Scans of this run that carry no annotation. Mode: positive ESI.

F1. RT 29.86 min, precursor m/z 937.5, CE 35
#m/z (Th),RelativeIntensity [%]
343.3,9
365.2,11
445.4,9
538.3,13
556.2,8
573.4,10
595.4,19
667.2,8
674.2,10
694.5,29
702.2,10
703.3,13
720.2,10
755.8,8
773.5,10
774.4,12
791.4,14
822.6,7
883.3,9
890.1,8
891.3,8
892.6,11
893.5,9
897.6,14
900.8,9
901.5,15
905.4,14
906.3,10
909.9,9
914.6,9
915.6,9
916.8,9
918.1,18
918.9,28
919.5,67
920.6,100

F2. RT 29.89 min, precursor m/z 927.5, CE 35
#m/z (Th),RelativeIntensity [%]
293.0,16
359.2,48
395.4,9
406.3,19
440.1,8
456.0,8
474.2,8
477.1,8
488.3,8
505.5,9
519.3,11
541.2,15
569.3,34
595.3,8
634.5,18
637.4,11
640.4,7
651.4,10
654.2,12
682.3,7
753.2,9
764.4,8
867.2,10
881.5,10
882.7,16
883.6,10
890.6,7
891.6,14
892.6,22
896.6,10
902.8,8
904.7,9
908.1,16
908.8,31
909.7,87
910.6,100

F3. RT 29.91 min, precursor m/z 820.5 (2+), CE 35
#m/z (Th),RelativeIntensity [%]
325.1,9
477.4,4
490.4,3
589.6,3
649.7,4
689.1,12
698.4,13
699.1,3
706.3,7
707.2,100
756.4,13
757.0,6
775.7,3
777.6,4
781.3,3
784.0,5
789.4,4
790.3,5
797.3,5
798.2,8
799.0,4
801.7,20
802.7,22
804.9,5
811.2,3
900.6,36
901.6,10
1001.7,11
1002.7,5
1052.5,4
1088.6,37
1089.7,9
1187.8,28
1188.9,9
1412.8,10
1414.0,5

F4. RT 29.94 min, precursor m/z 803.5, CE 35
#m/z (Th),RelativeIntensity [%]
361.2,17
425.1,5
443.1,9
542.2,5
666.8,7
667.9,5
688.8,8
689.6,6
710.0,5
738.6,5
739.9,6
741.0,5
742.5,7
743.6,5
756.7,8
757.8,9
759.4,76
766.5,10
767.6,17
770.0,4
771.8,8
772.8,7
773.7,16
777.2,7
778.6,5
779.5,8
780.4,6
781.1,14
782.0,5
783.1,10
784.6,43
785.4,100
786.3,32
788.0,26
788.8,13
794.0,8

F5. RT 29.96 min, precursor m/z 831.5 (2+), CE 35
#m/z (Th),RelativeIntensity [%]
361.2,8
530.1,6
696.2,7
700.8,7
708.9,6
709.7,13
718.0,49
718.7,30
785.4,7
787.3,10
788.0,12
792.5,5
794.9,6
795.8,8
800.1,10
801.3,32
802.4,10
804.6,9
807.3,6
808.6,12
809.7,100
810.5,42
811.6,6
813.3,55
814.3,67
816.5,6
817.4,5
822.8,46
823.7,6
900.6,6
1301.8,26
1302.8,8
1374.8,6
1469.9,7
1470.9,7
1505.8,8

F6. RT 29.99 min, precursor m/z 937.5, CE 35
#m/z (Th),RelativeIntensity [%]
365.4,12
546.3,7
555.2,7
573.4,14
595.3,13
667.5,10
674.4,8
694.5,23
702.3,14
703.3,10
720.4,13
738.1,8
756.0,8
756.6,8
773.2,8
774.4,12
791.4,8
822.8,13
877.4,12
883.7,10
891.8,7
893.3,14
897.0,7
898.3,8
901.0,13
901.7,13
902.7,7
904.6,11
906.7,11
908.4,9
915.2,12
917.0,7
918.2,10
919.2,82
920.4,100
922.1,10

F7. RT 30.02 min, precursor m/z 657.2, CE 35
#m/z (Th),RelativeIntensity [%]
204.1,6
366.1,27
472.1,5
510.4,11
520.9,10
528.5,11
530.3,11
541.8,8
542.9,16
562.0,5
562.9,13
564.0,7
568.4,5
597.9,6
602.7,7
610.8,13
611.8,7
612.9,24
618.8,10
620.1,7
620.8,19
625.6,14
627.4,13
628.5,10
629.3,14
630.1,6
633.1,5
634.2,9
635.5,13
636.9,12
638.1,26
638.8,68
639.5,100
646.3,7
647.6,26
648.5,10

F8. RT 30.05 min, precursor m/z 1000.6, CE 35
#m/z (Th),RelativeIntensity [%]
488.3,2
495.4,2
496.2,5
609.2,3
624.5,4
625.3,7
708.4,2
737.4,6
738.3,8
755.5,3
836.5,9
837.5,3
854.4,5
964.6,3
965.6,2
981.7,3
982.8,58
983.6,100

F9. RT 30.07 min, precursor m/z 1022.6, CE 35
#m/z (Th),RelativeIntensity [%]
536.5,2
664.4,2
859.6,2
876.6,21
877.6,31
894.5,35
960.6,2
961.8,2
978.6,3
986.6,5
987.7,5
1004.6,69
1005.6,100

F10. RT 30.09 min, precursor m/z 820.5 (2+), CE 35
#m/z (Th),RelativeIntensity [%]
325.0,7
490.2,6
649.6,5
688.9,9
689.6,7
691.5,4
698.0,5
698.6,10
706.5,12
707.2,100
740.4,4
756.5,18
757.2,7
759.9,4
775.9,6
779.7,3
783.8,7
789.5,7
790.3,4
791.2,4
797.5,4
798.6,7
799.4,5
801.1,11
802.2,40
803.1,11
811.0,4
900.5,33
901.6,9
1001.6,8
1088.6,41
1089.8,12
1187.7,32
1188.8,11
1412.7,14
1413.8,7

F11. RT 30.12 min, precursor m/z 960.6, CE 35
#m/z (Th),RelativeIntensity [%]
299.3,9
392.8,8
410.2,8
506.3,9
523.4,9
529.3,22
556.5,9
571.5,17
574.3,11
642.3,10
656.4,8
668.6,18
669.3,11
670.4,24
685.7,11
687.4,12
741.1,10
768.8,12
769.6,14
786.7,8
832.5,12
846.1,11
900.3,9
914.6,8
916.6,14
923.6,8
924.5,11
925.6,33
926.5,19
929.0,11
929.9,10
930.7,14
941.0,25
941.8,35
942.5,91
943.6,100

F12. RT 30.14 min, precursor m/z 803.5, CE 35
#m/z (Th),RelativeIntensity [%]
361.2,11
443.1,5
542.4,5
688.9,12
689.9,5
708.7,4
717.8,4
729.7,4
730.5,7
741.4,6
744.1,7
745.2,4
757.4,5
759.0,9
759.6,45
760.6,4
761.6,5
762.9,5
764.2,6
765.1,6
766.8,11
767.5,7
771.1,4
772.2,5
773.3,10
775.3,6
779.9,9
781.2,5
781.9,5
782.9,5
783.9,14
784.7,37
785.6,100
786.6,18
788.1,14
794.1,7

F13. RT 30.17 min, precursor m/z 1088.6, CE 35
#m/z (Th),RelativeIntensity [%]
361.4,7
563.2,6
692.7,9
858.4,5
899.9,5
900.8,5
973.6,7
974.6,5
983.6,10
1000.0,4
1007.3,4
1010.6,6
1015.0,4
1024.3,12
1025.4,7
1026.6,12
1035.6,6
1036.9,4
1039.2,5
1040.7,9
1043.5,11
1044.7,83
1046.0,6
1049.5,6
1051.5,16
1052.5,27
1053.6,9
1056.6,15
1058.4,10
1066.1,7
1067.1,5
1068.0,9
1068.8,18
1070.1,100
1071.0,59
1071.9,12

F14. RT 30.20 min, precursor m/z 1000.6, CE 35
#m/z (Th),RelativeIntensity [%]
488.4,4
496.2,7
609.4,3
624.6,6
625.3,6
627.3,2
708.3,3
737.5,5
738.4,8
755.3,3
836.4,10
837.3,4
854.5,5
964.5,4
965.6,2
982.0,11
982.8,52
983.6,100

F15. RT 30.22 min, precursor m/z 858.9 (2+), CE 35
#m/z (Th),RelativeIntensity [%]
303.2,10
432.3,15
503.3,24
539.2,31
618.3,13
667.4,9
705.3,83
744.5,8
794.5,10
795.5,22
805.8,10
811.9,12
813.2,10
814.2,45
815.0,24
818.5,21
822.6,11
826.1,11
827.2,33
828.1,21
829.3,8
832.6,8
836.3,100
837.1,31
840.2,61
841.3,75
842.3,13
850.0,24
905.5,44
977.3,21
994.6,12
1033.6,32
1161.6,28
1196.6,17
1268.4,7
1475.8,16

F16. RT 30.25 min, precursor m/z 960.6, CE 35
#m/z (Th),RelativeIntensity [%]
410.2,9
461.2,7
540.3,12
571.5,8
574.3,10
642.5,10
668.1,11
670.4,11
769.5,7
804.4,10
813.3,7
821.6,7
832.5,7
885.3,7
900.1,13
901.0,12
901.8,7
907.4,8
911.5,10
914.4,16
916.5,8
918.6,8
922.2,11
923.6,10
924.5,8
925.5,29
926.3,16
927.8,7
930.0,7
930.6,9
938.1,11
939.3,13
940.5,10
942.0,100
942.8,52
943.7,61

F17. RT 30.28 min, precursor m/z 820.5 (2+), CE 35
#m/z (Th),RelativeIntensity [%]
325.2,7
477.2,4
490.4,4
589.4,4
688.9,6
689.6,6
698.0,6
698.6,9
705.7,6
707.1,100
740.3,3
756.6,20
773.8,3
775.8,4
776.7,4
781.5,3
783.7,5
784.8,6
797.7,5
798.7,9
799.9,3
801.2,12
802.1,24
802.8,13
803.6,5
805.9,4
900.6,36
901.7,10
1001.6,10
1052.6,4
1088.7,29
1089.7,10
1187.7,26
1188.8,9
1412.8,8
1413.9,6

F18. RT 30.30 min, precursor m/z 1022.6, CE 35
#m/z (Th),RelativeIntensity [%]
646.7,2
664.4,3
876.6,23
877.7,24
894.5,34
960.7,3
961.6,3
968.3,2
973.9,2
978.4,5
985.9,5
986.9,7
987.7,5
990.9,3
992.0,2
1002.9,5
1004.0,17
1004.6,56
1005.6,100

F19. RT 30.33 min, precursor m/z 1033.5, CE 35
#m/z (Th),RelativeIntensity [%]
503.2,10
546.3,13
547.2,4
785.6,3
820.5,4
847.5,6
918.7,7
919.6,4
928.9,3
931.4,3
960.7,5
961.6,3
962.6,3
970.7,3
971.5,4
972.2,4
973.4,8
974.4,3
979.7,3
987.0,5
988.8,5
994.9,3
996.6,8
997.5,10
998.3,6
999.8,4
1001.2,4
1002.0,4
1003.9,4
1008.2,3
1012.1,6
1012.8,4
1014.7,67
1015.6,70
1016.5,100
1018.4,3

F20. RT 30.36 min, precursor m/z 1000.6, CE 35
#m/z (Th),RelativeIntensity [%]
488.3,2
495.6,2
496.2,6
609.3,2
624.5,4
625.4,6
627.3,3
737.3,5
738.4,9
755.4,3
836.4,8
837.4,3
854.5,4
964.1,3
964.9,2
981.9,10
982.8,54
983.6,100

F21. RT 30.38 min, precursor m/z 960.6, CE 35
#m/z (Th),RelativeIntensity [%]
365.2,8
392.5,9
412.2,9
458.3,10
461.2,8
483.4,8
494.6,8
506.2,9
510.6,9
529.5,16
574.3,11
668.3,18
687.1,9
716.2,8
741.4,10
769.5,12
832.6,12
845.9,16
846.8,10
895.5,9
900.0,11
907.1,17
914.8,14
915.9,21
916.6,11
919.9,8
921.9,10
923.9,30
925.0,8
925.8,34
939.6,9
940.8,13
941.8,70
942.6,100
943.5,95
944.8,19

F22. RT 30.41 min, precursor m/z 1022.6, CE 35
#m/z (Th),RelativeIntensity [%]
647.1,2
664.5,4
848.5,3
858.6,2
876.5,27
877.6,35
894.6,37
912.1,3
958.5,2
960.5,2
961.6,4
968.5,4
974.0,2
978.7,5
981.1,4
983.0,4
986.0,3
986.7,3
987.6,6
990.6,2
992.2,4
993.4,3
996.3,2
1000.5,2
1002.5,2
1003.2,5
1004.6,100
1005.7,98

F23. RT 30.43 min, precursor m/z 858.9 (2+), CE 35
#m/z (Th),RelativeIntensity [%]
503.5,11
539.3,14
618.4,11
705.4,26
729.9,7
743.9,9
744.7,12
795.5,10
799.7,8
806.1,9
812.2,14
814.4,49
815.3,10
818.0,10
818.8,10
821.0,7
821.9,8
822.8,7
827.0,17
828.0,31
829.3,7
834.2,11
835.4,20
836.4,100
837.2,47
840.3,59
841.1,62
842.2,17
844.2,7
849.7,16
905.5,25
977.4,10
1033.6,10
1161.6,15
1196.7,6
1475.8,7

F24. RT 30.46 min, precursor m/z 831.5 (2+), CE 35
#m/z (Th),RelativeIntensity [%]
361.2,12
696.1,14
709.3,15
717.1,10
718.2,66
719.0,12
766.2,7
767.4,10
773.1,9
785.8,12
786.7,7
787.7,16
788.5,10
794.9,8
795.8,19
799.9,9
800.7,14
801.5,22
802.3,7
803.4,6
808.3,8
809.4,66
810.2,77
812.2,7
813.1,32
814.1,100
815.6,9
816.6,15
817.5,8
822.7,43
823.8,7
900.6,7
1301.8,18
1302.8,13
1417.7,7
1469.9,6

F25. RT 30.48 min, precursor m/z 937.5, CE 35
#m/z (Th),RelativeIntensity [%]
365.4,12
555.4,14
595.3,29
627.2,12
657.4,11
667.2,10
685.4,14
694.5,26
703.2,12
756.2,10
773.2,10
791.6,15
794.6,9
823.0,25
876.8,19
877.6,12
883.1,12
888.9,13
890.4,11
892.3,12
893.3,19
895.6,9
900.7,22
901.6,17
904.0,9
905.1,20
906.1,9
906.9,9
908.6,10
909.8,9
911.4,13
916.9,13
918.3,34
918.9,79
919.6,100
920.6,99

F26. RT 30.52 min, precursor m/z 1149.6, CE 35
#m/z (Th),RelativeIntensity [%]
494.2,20
544.2,15
595.3,47
619.4,16
694.4,16
738.2,13
767.2,18
786.5,13
815.7,30
816.5,17
869.4,22
897.3,43
904.3,19
914.7,36
915.5,23
932.4,25
937.4,26
938.0,13
968.1,17
984.7,22
986.4,24
1003.3,24
1019.4,13
1020.6,14
1037.6,15
1103.9,19
1105.0,16
1113.0,22
1114.3,24
1118.2,15
1119.3,23
1121.9,24
1122.9,18
1131.0,62
1131.6,100
1132.6,39

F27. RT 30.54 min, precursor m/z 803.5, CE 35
#m/z (Th),RelativeIntensity [%]
361.4,18
425.1,6
443.3,9
667.0,6
667.9,7
677.1,6
688.6,22
689.5,9
709.8,6
729.8,7
730.9,7
739.5,16
740.8,8
741.7,7
743.3,13
745.0,9
749.3,8
756.2,6
757.2,15
758.3,16
759.5,83
764.5,8
765.4,7
766.9,27
767.7,10
772.8,14
773.7,17
781.2,18
783.0,16
783.8,6
784.8,75
785.7,100
786.5,22
788.0,25
789.0,8
794.2,11

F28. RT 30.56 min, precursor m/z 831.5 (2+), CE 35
#m/z (Th),RelativeIntensity [%]
361.0,10
700.2,8
709.0,12
717.1,12
717.9,32
718.6,19
759.1,7
767.5,10
771.4,6
773.6,8
784.7,8
785.6,8
786.6,9
787.5,14
788.4,8
793.5,8
795.2,20
800.5,16
801.3,18
807.8,10
808.7,19
809.7,100
810.7,7
811.5,10
812.6,30
813.5,63
814.3,31
816.1,7
816.8,15
821.8,7
822.5,14
823.2,11
1050.7,6
1301.8,12
1303.0,12
1470.8,7

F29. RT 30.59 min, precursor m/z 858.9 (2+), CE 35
#m/z (Th),RelativeIntensity [%]
503.3,15
539.4,9
618.3,7
705.4,34
745.1,12
796.7,7
805.4,7
806.4,7
812.6,10
813.6,12
814.9,47
815.7,12
818.3,16
819.4,8
821.7,8
822.8,18
826.6,11
827.7,20
828.7,15
832.7,8
833.8,7
835.8,14
836.7,100
837.5,36
838.7,9
839.7,12
840.8,77
841.8,44
842.5,9
844.8,7
847.1,9
850.2,24
905.4,15
1033.6,7
1034.6,9
1161.7,9

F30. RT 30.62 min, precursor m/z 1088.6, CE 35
#m/z (Th),RelativeIntensity [%]
361.4,5
437.2,5
464.0,7
464.8,5
563.5,5
639.5,5
644.6,5
692.5,7
708.4,5
900.4,7
921.6,6
973.8,5
1000.6,10
1010.3,5
1017.7,6
1019.7,5
1024.6,6
1026.1,9
1040.6,13
1042.0,17
1044.2,37
1044.8,47
1051.9,28
1052.6,19
1053.5,5
1057.2,5
1058.2,14
1059.0,6
1060.3,5
1061.3,9
1067.6,8
1068.8,12
1070.1,100
1070.9,57
1071.8,11
1075.8,6

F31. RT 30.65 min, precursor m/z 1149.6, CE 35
#m/z (Th),RelativeIntensity [%]
520.3,19
595.3,51
656.5,19
694.5,55
749.8,19
756.6,20
767.3,27
774.3,21
785.4,16
805.5,18
815.5,23
869.6,29
897.3,31
904.4,27
914.6,34
915.3,26
928.5,18
932.4,33
937.3,27
985.6,18
986.6,31
1003.5,56
1051.0,21
1089.2,16
1094.7,21
1103.6,28
1105.6,63
1112.2,21
1113.5,41
1116.8,20
1127.6,34
1130.1,36
1131.2,100
1132.0,93
1132.7,41
1134.5,25

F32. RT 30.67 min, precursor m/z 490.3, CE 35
#m/z (Th),RelativeIntensity [%]
175.0,5
245.2,7
360.6,4
361.3,17
376.3,2
395.9,4
396.9,3
402.1,3
403.9,2
420.0,2
445.3,3
446.1,5
447.0,4
448.9,2
454.2,8
455.1,5
460.2,3
462.3,2
469.9,3
471.4,13
472.2,100
473.2,16
480.9,5
481.8,2

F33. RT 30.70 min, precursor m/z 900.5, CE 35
#m/z (Th),RelativeIntensity [%]
361.2,6
411.3,4
522.3,5
540.3,8
785.8,9
803.7,4
829.3,4
838.0,4
838.7,6
840.6,5
846.2,6
847.2,4
850.7,4
851.4,6
852.4,4
853.9,5
855.5,4
856.5,26
861.1,9
862.5,5
864.1,14
865.1,7
868.2,5
869.3,5
870.2,6
871.0,9
872.2,4
873.3,3
877.7,6
879.7,4
880.9,6
881.7,20
882.6,100
883.6,14
885.1,10
886.0,6

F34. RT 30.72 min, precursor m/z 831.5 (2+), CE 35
#m/z (Th),RelativeIntensity [%]
679.6,10
694.5,12
716.5,14
717.2,11
718.3,69
737.4,10
744.7,11
767.9,20
781.2,13
783.5,10
784.8,18
785.6,11
787.4,13
788.2,16
792.8,10
794.8,43
799.8,10
800.8,33
801.6,15
808.6,23
809.4,65
810.2,69
811.0,14
812.7,100
813.4,58
814.2,63
815.7,17
816.6,10
817.2,20
822.3,20
823.2,18
1149.8,12
1301.7,22
1302.7,11
1417.8,10
1505.9,11

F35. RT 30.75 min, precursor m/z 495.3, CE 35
#m/z (Th),RelativeIntensity [%]
226.1,4
325.2,10
358.7,3
365.3,6
366.3,3
378.5,3
380.5,4
381.3,4
394.2,4
395.5,4
396.3,15
401.0,17
401.9,3
409.1,4
410.6,4
423.1,4
449.2,9
450.2,9
451.1,10
452.1,8
453.4,4
454.4,3
458.1,4
459.0,10
460.1,10
465.1,13
466.1,9
467.2,14
475.0,11
476.3,80
477.1,100
478.1,33
485.6,5
486.2,9
486.9,3
495.0,7

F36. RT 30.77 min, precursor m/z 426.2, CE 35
#m/z (Th),RelativeIntensity [%]
198.1,4
226.2,6
244.1,18
311.1,6
312.1,7
325.3,5
326.0,6
327.1,5
332.0,5
332.9,3
339.3,4
340.9,3
342.1,5
354.0,4
355.1,4
363.1,5
364.2,4
366.2,3
367.0,3
368.0,3
380.1,4
381.4,6
382.4,14
383.3,10
384.9,7
389.2,6
390.1,11
395.3,4
396.4,3
397.2,6
398.5,11
406.1,4
407.2,22
408.0,100
409.1,26
425.8,6

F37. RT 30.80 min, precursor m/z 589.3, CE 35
#m/z (Th),RelativeIntensity [%]
175.1,7
229.1,7
244.9,9
262.2,4
343.3,9
344.3,16
361.2,72
452.8,5
474.3,6
475.2,7
483.2,4
495.0,8
496.0,6
500.8,4
517.3,6
527.0,5
537.4,4
541.5,4
542.7,5
543.3,7
544.2,6
545.2,10
546.2,6
552.9,19
554.0,14
555.4,4
559.1,16
560.2,5
561.3,8
569.0,13
570.5,27
571.2,100
572.2,51
575.2,4
579.5,10
580.3,12

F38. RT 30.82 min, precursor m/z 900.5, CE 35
#m/z (Th),RelativeIntensity [%]
361.3,9
522.3,4
540.4,4
639.4,4
767.2,5
771.3,3
785.8,9
786.5,5
803.4,4
813.4,4
836.9,5
838.4,13
840.7,7
846.1,4
847.2,3
851.5,4
852.5,4
853.8,12
855.1,7
856.7,20
858.8,4
861.4,4
862.3,8
863.8,7
864.7,9
869.6,6
870.6,7
872.2,4
873.1,3
877.1,5
878.2,12
881.5,23
882.6,100
883.6,13
885.4,8
889.9,4

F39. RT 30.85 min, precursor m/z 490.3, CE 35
#m/z (Th),RelativeIntensity [%]
175.1,5
202.1,2
227.1,2
245.0,7
361.3,17
377.2,2
394.2,2
396.0,4
396.8,2
401.1,2
402.2,3
430.8,3
442.0,2
443.8,4
444.5,2
445.4,4
446.1,6
452.0,2
453.3,3
454.4,7
455.3,5
459.9,3
460.9,4
462.1,3
470.0,2
471.5,28
472.5,100
475.7,2
481.1,3

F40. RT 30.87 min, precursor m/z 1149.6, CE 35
#m/z (Th),RelativeIntensity [%]
540.4,9
555.4,8
595.2,13
669.2,8
685.2,8
694.6,16
750.0,15
767.4,12
869.3,13
871.4,8
887.3,18
897.5,11
907.6,10
914.5,9
915.6,14
932.7,14
937.1,8
985.7,9
1003.4,11
1020.5,14
1052.6,8
1056.1,13
1059.6,8
1076.0,12
1077.5,13
1083.4,11
1095.6,12
1100.7,14
1105.6,26
1113.0,10
1118.8,14
1121.8,8
1129.7,14
1130.8,24
1131.6,100
1132.6,25

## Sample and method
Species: Homo sapiens
Acquired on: Thermo LTQ XL
Preparation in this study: Sweat pooled, frozen, lyophilized; SDS-PAGE in 2 gels (175 ug peptides or 2 ug protein), slices excised, in-gel digested, reversed-phase nanoLC-MS/MS (Easy-Spray PepMap) on LTQ XL.
Study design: In-gel proteomic characterization of pooled exercise-induced sweat to deepen coverage of the sweat protein content. Pooled sweat was separated on two SDS-PAGE gels with different loading (peptide-based vs protein-based), and gel slices were analysed.
Fraction: gel slice 1
Material: sweat
Treatment: exercise on treadmill
Method: gel loaded with 175ug_Peptide
Project: The in-gel proteomic characterization of exercise-induced sweat - (part III)
Accession: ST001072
